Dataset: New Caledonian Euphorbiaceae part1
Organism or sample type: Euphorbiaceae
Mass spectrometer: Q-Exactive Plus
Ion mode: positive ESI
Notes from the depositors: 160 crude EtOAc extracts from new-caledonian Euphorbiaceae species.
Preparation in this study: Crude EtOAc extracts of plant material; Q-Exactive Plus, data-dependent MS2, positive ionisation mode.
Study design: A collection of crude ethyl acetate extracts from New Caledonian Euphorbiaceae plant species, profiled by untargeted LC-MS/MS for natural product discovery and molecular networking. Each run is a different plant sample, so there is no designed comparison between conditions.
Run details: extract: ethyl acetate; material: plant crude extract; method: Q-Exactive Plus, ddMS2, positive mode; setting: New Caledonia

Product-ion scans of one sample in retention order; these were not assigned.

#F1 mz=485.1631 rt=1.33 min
331.096/44
339.105/126
398.310/34
428.526/32
485.163/999

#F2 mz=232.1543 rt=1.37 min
55.055/53
69.070/41
96.081/44
101.060/60
114.091/999
115.076/40
115.095/40
132.102/188
214.144/255

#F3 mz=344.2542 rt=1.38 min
89.060/107
96.081/69
114.092/999
115.095/34
131.118/175
227.175/349
228.159/112
244.202/138
326.244/160
327.226/117

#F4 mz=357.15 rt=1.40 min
296.128/60
326.102/238
327.105/79
341.126/999
342.129/407
343.131/37
357.152/138

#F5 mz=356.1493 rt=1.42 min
296.128/51
326.102/221
341.126/999
342.129/151
356.149/309

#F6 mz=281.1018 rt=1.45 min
55.019/153
81.034/999
176.083/99
178.062/116
181.086/212
182.057/70
189.054/65
191.070/329
192.078/196
195.102/111
197.080/81
204.078/400
205.049/128
206.057/174
207.102/98
208.073/96
209.080/134
219.065/186
220.073/276
221.081/659
223.096/98
232.073/78
233.045/78
234.088/285
235.096/232
248.067/114
250.083/129
263.092/280

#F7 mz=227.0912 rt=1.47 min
109.065/94
135.044/88
137.060/96
139.075/222
151.076/31
152.047/107
155.070/97
163.039/94
164.047/31
166.062/257
167.004/144
167.070/999
168.074/73
178.062/859
179.067/82
181.086/244
183.066/83
195.065/201
196.073/73
209.081/359
210.083/30
227.091/33

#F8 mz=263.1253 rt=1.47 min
55.018/11
64.917/41
64.920/12
79.022/7
81.034/130
138.177/6
159.080/9
164.800/7
181.086/13
186.928/8
196.785/7
199.114/8
203.760/7
203.930/28
204.078/12
205.050/9
217.124/7
220.071/27
221.080/8
232.073/9
233.045/9
248.067/7
263.125/999

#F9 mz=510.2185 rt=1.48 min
57.034/30
69.034/79
71.050/307
83.050/54
85.029/398
129.055/129
153.055/195
154.061/33
170.057/69
185.081/999
186.084/69
197.081/57
277.108/56

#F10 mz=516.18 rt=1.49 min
53.920/17
76.875/16
96.916/17
113.021/29
141.052/19
169.047/103
185.042/114
186.049/16
187.057/20
191.032/37
192.039/62
206.055/118
207.062/111
229.069/21
243.086/20
289.091/57
315.106/73
331.101/214
332.104/32
364.697/18
369.115/313
370.119/103
371.124/18
433.001/18
485.127/166
486.128/23
500.149/33
516.177/999

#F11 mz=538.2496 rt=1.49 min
69.034/58
71.050/216
83.050/47
85.029/261
129.055/77
152.897/35
153.054/165
185.081/999
197.081/43
205.206/33
256.301/36
506.329/43

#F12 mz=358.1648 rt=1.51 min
58.066/999
225.091/43
235.075/80
253.086/238
263.070/96
281.081/772
282.085/116
283.096/74
285.112/97
298.084/142
313.107/801
314.110/106
358.165/196

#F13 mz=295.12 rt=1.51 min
61.012/39
63.972/46
69.034/990
79.022/46
95.049/95
192.960/51
195.875/78
206.057/50
213.885/86
216.977/233
220.075/48
221.081/63
225.886/213
234.989/999
235.989/43
237.076/214

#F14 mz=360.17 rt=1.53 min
58.066/999
59.069/192
226.094/41
236.079/85
239.065/30
253.086/73
254.089/229
255.092/44
264.074/101
281.081/153
282.084/713
283.088/190
284.100/88
285.108/33
286.116/112
299.087/139
313.107/90
314.110/809
315.113/202
360.171/62

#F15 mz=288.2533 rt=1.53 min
57.071/15
62.061/260
69.070/92
84.081/73
85.065/20
102.092/417
123.117/25
128.107/32
146.117/20
148.133/52
184.170/355
185.173/28
188.164/200
202.180/321
203.183/22
288.253/999

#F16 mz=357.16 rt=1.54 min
58.066/999
225.091/48
235.075/80
253.086/245
263.070/101
281.081/818
283.096/79
285.112/105
297.112/31
298.083/143
313.107/870

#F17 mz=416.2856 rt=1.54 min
64.778/114
64.782/96
89.060/999
96.775/45
133.086/306

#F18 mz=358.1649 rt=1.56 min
58.066/999
137.060/31
225.091/34
235.075/56
253.086/205
263.070/86
265.086/33
281.081/686
282.085/98
283.096/68
285.111/108
298.084/109
313.107/716
314.110/111
358.165/188

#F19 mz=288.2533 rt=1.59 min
62.061/319
64.925/226
69.071/58
84.081/63
102.092/480
150.951/37
167.071/44
180.113/34
184.170/335
188.165/214
202.180/327
288.253/999

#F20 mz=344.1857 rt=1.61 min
58.066/999
137.060/323
143.049/128
151.075/115
175.075/323
267.101/49
269.117/36
299.128/161
301.143/45
344.186/423

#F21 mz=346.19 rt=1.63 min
58.066/999
59.069/179
137.060/246
138.063/172
143.049/85
144.053/73
151.075/80
152.079/66
175.075/171
176.079/198
268.105/40
300.131/136
301.134/40
302.147/37
346.192/121

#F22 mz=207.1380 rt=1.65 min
67.055/130
69.034/51
83.050/53
85.065/110
93.070/87
95.086/999
105.070/94
107.086/166
109.065/53
119.086/220
121.065/50
121.101/167
123.081/863
123.117/55
124.084/45
133.101/51
137.096/80
147.081/73
147.117/165
149.096/306
151.076/47
161.096/51
161.133/227
165.127/130
174.985/54
184.969/226
189.127/201
207.138/222

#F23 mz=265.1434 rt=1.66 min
81.070/366
93.070/417
95.050/528
105.070/556
109.065/229
111.044/228
119.086/748
121.065/380
131.086/415
135.080/995
142.950/611
145.101/426
147.081/229
157.102/413
159.081/473
159.117/557
161.097/546
165.091/375
175.076/999
175.112/534
187.112/548
191.085/449
199.112/209
201.127/544
209.096/236
219.081/429
222.068/412
237.091/727

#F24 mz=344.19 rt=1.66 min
58.066/999
59.069/62
137.060/252
143.049/94
151.075/97
175.075/273
265.087/32
266.089/131
267.097/50
283.091/36
298.115/150
299.128/140
300.132/30
301.142/38
344.185/339

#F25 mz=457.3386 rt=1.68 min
96.081/77
114.092/999
115.095/35
131.118/112
209.165/82
226.192/45
227.175/463
228.159/180
228.179/31
244.202/155
327.227/57
339.275/36
340.259/127
341.241/58
357.286/74
439.329/160
440.314/82

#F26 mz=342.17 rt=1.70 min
58.066/999
64.921/45
137.060/158
143.049/61
151.075/48
175.075/141
237.091/87
265.086/308
266.090/134
267.100/33
282.089/75
283.092/34
297.112/321
298.116/136
299.127/115
342.169/88

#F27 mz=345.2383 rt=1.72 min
58.066/241
96.081/69
114.091/999
132.102/138
137.060/133
143.049/35
175.075/58
227.175/87
228.159/594
229.163/46
245.186/144
299.127/30
327.227/255
328.232/30

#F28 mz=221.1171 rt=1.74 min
62.019/82
71.050/162
81.070/36
93.070/135
95.086/91
99.044/621
119.086/195
123.081/99
128.062/38
133.101/187
135.080/78
137.060/179
137.096/596
139.075/65
141.055/143
143.085/153
147.117/38
150.951/41
151.112/38
157.101/103
161.096/999
162.099/106
163.075/36
175.111/173
179.107/459
193.962/37
203.107/175
221.117/265

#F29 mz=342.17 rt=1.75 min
58.066/406
79.022/30
137.060/93
190.086/601
191.089/59
205.110/999
206.113/86
237.091/54
265.086/272
282.088/45
297.112/294
298.115/35
299.128/38
342.170/93

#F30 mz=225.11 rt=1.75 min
62.019/105
64.015/40
71.930/30
121.065/69
133.064/38
137.012/185
146.996/101
150.067/82
151.075/999
152.080/31
153.055/34
155.022/90
162.068/129
165.007/644
165.091/499
166.008/85
167.070/406
168.078/273
181.086/34
183.017/117
183.102/84
192.078/94
193.086/338
194.091/82
210.089/115
225.112/178

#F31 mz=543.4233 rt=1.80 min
60.052/44
114.092/999
226.191/50
227.175/104
228.161/54
244.203/76
249.083/43
322.249/50
357.286/69
531.901/51
539.559/49

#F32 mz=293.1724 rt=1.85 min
114.091/31
145.028/86
177.055/348
275.163/42
293.172/999

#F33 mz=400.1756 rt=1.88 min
58.066/999
253.084/69
267.101/37
281.081/433
282.085/80
283.097/60
298.083/61
313.107/743
314.110/101
400.175/66

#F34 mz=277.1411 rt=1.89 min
61.011/20
107.086/26
114.091/24
187.112/27
197.891/25
205.122/21
253.879/20
277.141/999

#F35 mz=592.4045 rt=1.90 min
123.955/16
219.827/13
300.006/14
355.681/15
556.352/18
571.722/17
592.404/999

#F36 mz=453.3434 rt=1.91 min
96.081/225
113.108/139
114.091/840
208.181/76
209.165/980
210.150/32
210.168/88
226.191/402
227.175/168
228.159/370
321.265/68
322.249/999
323.253/138
339.276/153
340.258/143
435.333/645
436.335/147
453.343/616

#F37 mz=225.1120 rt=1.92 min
105.070/31
121.065/33
133.065/32
135.080/52
137.012/43
147.080/36
150.068/94
151.075/999
152.078/86
153.055/40
162.067/200
163.074/34
165.007/183
165.091/568
166.094/50
167.070/430
168.078/305
176.083/63
178.063/31
181.086/41
182.093/52
183.102/75
192.078/123
193.086/320
194.092/57
207.102/33
210.089/130
225.112/174

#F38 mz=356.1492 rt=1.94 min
58.066/41
114.091/92
251.070/80
279.065/127
296.068/105
311.091/999
312.094/129

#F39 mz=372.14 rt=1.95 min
58.066/999
114.092/88
197.060/43
211.075/81
225.055/35
226.062/97
239.070/206
253.086/70
264.078/157
265.084/34
267.065/149
267.100/91
268.072/77
280.072/61
281.080/41
294.088/33
294.954/39
295.060/92
295.096/297
296.104/283
297.111/99
299.127/79
312.099/362
313.102/35
313.132/34
327.122/590
328.126/97
357.120/51

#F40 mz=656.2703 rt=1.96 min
58.066/871
114.092/238
137.060/44
151.039/999
151.076/42
175.075/42
228.160/36
299.129/32
306.725/33
344.185/221

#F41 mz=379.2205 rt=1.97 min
52.925/8
57.925/7
248.126/12
313.084/9
379.220/999

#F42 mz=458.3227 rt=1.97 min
96.081/155
114.092/999
115.095/68
132.102/87
209.165/37
227.175/124
228.159/695
245.186/220
327.226/38
341.243/260
358.270/106
440.312/237
441.313/64

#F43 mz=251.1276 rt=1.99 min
57.034/381
73.047/188
81.070/200
91.058/237
93.070/198
96.045/261
105.070/243
107.086/243
119.086/284
121.101/204
123.081/234
131.085/204
133.101/216
135.080/289
135.117/242
143.086/270
145.101/417
149.096/938
159.117/566
161.096/402
163.112/524
175.111/196
177.127/865
187.111/628
189.127/194
205.122/999
233.117/236
251.127/181

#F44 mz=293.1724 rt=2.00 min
114.092/204
172.951/21
215.037/48
249.925/22
273.906/23
293.172/999

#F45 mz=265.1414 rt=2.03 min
93.070/16
114.092/356
115.095/109
161.096/31
165.114/17
177.128/16
183.117/17
205.122/20
219.137/15
229.122/23
247.132/16
265.141/999

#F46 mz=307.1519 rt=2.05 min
54.059/45
114.091/325
149.060/56
215.141/55
226.741/48
263.125/95
307.152/999

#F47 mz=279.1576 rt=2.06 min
57.071/64
61.011/163
71.086/66
75.057/49
78.094/41
79.055/40
133.102/50
145.101/47
149.023/999
150.027/61
213.767/45
219.058/75
221.114/341
233.154/61
279.156/604

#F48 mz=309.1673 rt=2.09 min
57.944/28
60.932/31
64.931/213
114.092/135
137.096/31
149.857/30
192.912/40
309.167/999

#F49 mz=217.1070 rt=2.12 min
55.055/85
83.050/181
85.065/43
87.044/47
89.024/48
89.060/81
101.060/139
111.044/641
112.048/38
127.075/81
129.055/80
155.070/999
156.073/67
157.011/34
173.081/397
217.107/210

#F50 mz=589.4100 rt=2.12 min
64.497/14
589.413/999

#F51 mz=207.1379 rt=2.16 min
61.029/161
85.065/269
91.055/73
93.070/50
95.086/48
105.070/286
107.086/86
109.101/59
119.086/564
121.101/92
123.081/81
131.085/148
133.101/43
145.101/90
147.117/999
148.120/81
149.096/296
156.093/114
161.096/77
161.133/70
165.127/581
166.131/49
171.117/162
174.985/42
184.969/216
189.091/190
189.127/199
207.138/137
